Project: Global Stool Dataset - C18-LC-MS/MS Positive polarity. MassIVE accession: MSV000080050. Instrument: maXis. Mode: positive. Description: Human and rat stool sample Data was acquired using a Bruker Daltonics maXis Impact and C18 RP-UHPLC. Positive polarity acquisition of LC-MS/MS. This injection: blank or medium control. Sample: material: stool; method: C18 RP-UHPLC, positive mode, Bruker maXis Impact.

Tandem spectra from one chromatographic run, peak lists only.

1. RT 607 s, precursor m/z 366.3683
intense [30-100%]:
284.2922
moderate [5-30%]:
366.3690, 285.2941, 199.9644, 85.0988, 323.1733, 102.0913, 197.1884, 255.1371, 308.0526, 301.1788, 256.1524, 192.0794
faint [0-5%]:
166.9874, 364.3536, 91.0139, 216.1120, 320.0736

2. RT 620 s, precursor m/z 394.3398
intense [30-100%]:
394.3404
moderate [5-30%]:
134.0939, 322.2483, 323.2545
faint [0-5%]:
149.0213, 251.1716, 324.2557, 134.1135, 184.0927, 379.3083, 123.0511, 124.0878, 210.9977, 328.2007, 172.1016, 368.1568, 320.1504, 239.1093

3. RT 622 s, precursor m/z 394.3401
intense [30-100%]:
394.3406
moderate [5-30%]:
134.0948, 322.2490, 323.2532, 266.1457
faint [0-5%]:
324.2470, 172.1018, 137.0627, 239.2509, 186.1322, 195.0907, 258.8725, 140.1194, 277.2810, 183.0125, 242.9365, 193.1075, 167.0725

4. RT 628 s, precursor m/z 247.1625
intense [30-100%]:
124.0849
moderate [5-30%]:
165.1102, 148.0857, 107.0577, 176.1192, 136.1004, 125.0827, 108.0682, 149.0953, 123.0933, 161.1041, 164.0752, 203.1254, 123.0552, 144.0982, 207.1477, 140.0484, 138.1023

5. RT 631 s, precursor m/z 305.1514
intense [30-100%]:
305.1507
moderate [5-30%]:
303.1332, 107.0659, 112.0748, 178.1706, 110.0592, 200.1092, 175.0608, 200.0781, 155.0871, 184.1133, 192.1409, 150.1237, 191.0237, 158.0624, 222.1010, 117.9635, 231.0763

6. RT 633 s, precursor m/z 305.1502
intense [30-100%]:
305.1518
moderate [5-30%]:
113.0555, 121.0736, 204.0910, 154.1376, 137.0433, 303.1374, 200.0947, 233.0382, 146.0181, 236.1809, 127.0657, 247.0957, 261.1503, 194.0552, 263.1428, 83.0923, 186.1039

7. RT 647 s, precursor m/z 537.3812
intense [30-100%]:
537.3803
moderate [5-30%]:
472.3048, 87.0433, 363.1721, 477.1346, 282.2726, 299.2997, 535.3040, 301.2876, 523.3494, 214.8809, 257.1769, 375.2664, 534.3954, 230.8811
faint [0-5%]:
283.2788, 239.1310

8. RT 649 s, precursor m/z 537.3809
intense [30-100%]:
537.3754
moderate [5-30%]:
478.2121, 282.2996, 282.2680, 159.8183, 311.3010, 462.3766, 97.0988, 214.8767, 272.2849, 374.1810, 375.2855, 261.0138, 310.3021, 262.1171, 377.2793, 495.0747
faint [0-5%]:
340.1716

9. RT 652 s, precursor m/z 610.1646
intense [30-100%]:
355.0576, 299.0507, 239.0903, 221.0817, 284.9988, 149.0407, 356.0558
moderate [5-30%]:
358.0535, 418.9803, 400.9720, 167.0501, 415.0357, 373.0690, 147.0617, 357.0527, 301.0463, 267.9893, 416.0160

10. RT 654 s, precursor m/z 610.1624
intense [30-100%]:
355.0569, 239.0857, 221.0770, 356.0593, 149.0375, 284.9984
moderate [5-30%]:
266.9891, 167.0603, 299.0481, 240.0914, 300.0543, 147.0642, 301.0493, 133.0835, 285.9997, 419.9728, 268.9859, 345.9685

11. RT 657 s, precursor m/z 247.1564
intense [30-100%]:
124.0819, 148.0809
moderate [5-30%]:
107.0563, 203.1250, 149.0935, 125.0863, 165.1074, 172.0944, 95.0600, 163.0787, 119.0625, 83.0560, 110.0796, 187.1156, 147.0850, 131.0696, 162.0605, 191.1237

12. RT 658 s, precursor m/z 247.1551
intense [30-100%]:
124.0814, 148.0811
moderate [5-30%]:
149.0817, 189.1062, 165.1061, 107.0550, 147.0492, 125.0815, 187.1133, 147.0853
faint [0-5%]:
162.0611, 204.0914, 136.0834, 164.1239, 83.0575, 86.0575, 119.0554, 135.0945

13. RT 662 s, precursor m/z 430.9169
intense [30-100%]:
158.9659, 90.9764, 226.9533
moderate [5-30%]:
184.8904, 159.9835, 91.9874, 186.8939, 429.2766, 90.9492, 163.1156, 224.0227, 231.0884, 91.1218, 228.9626, 312.0699, 309.0847, 384.1388, 255.0571
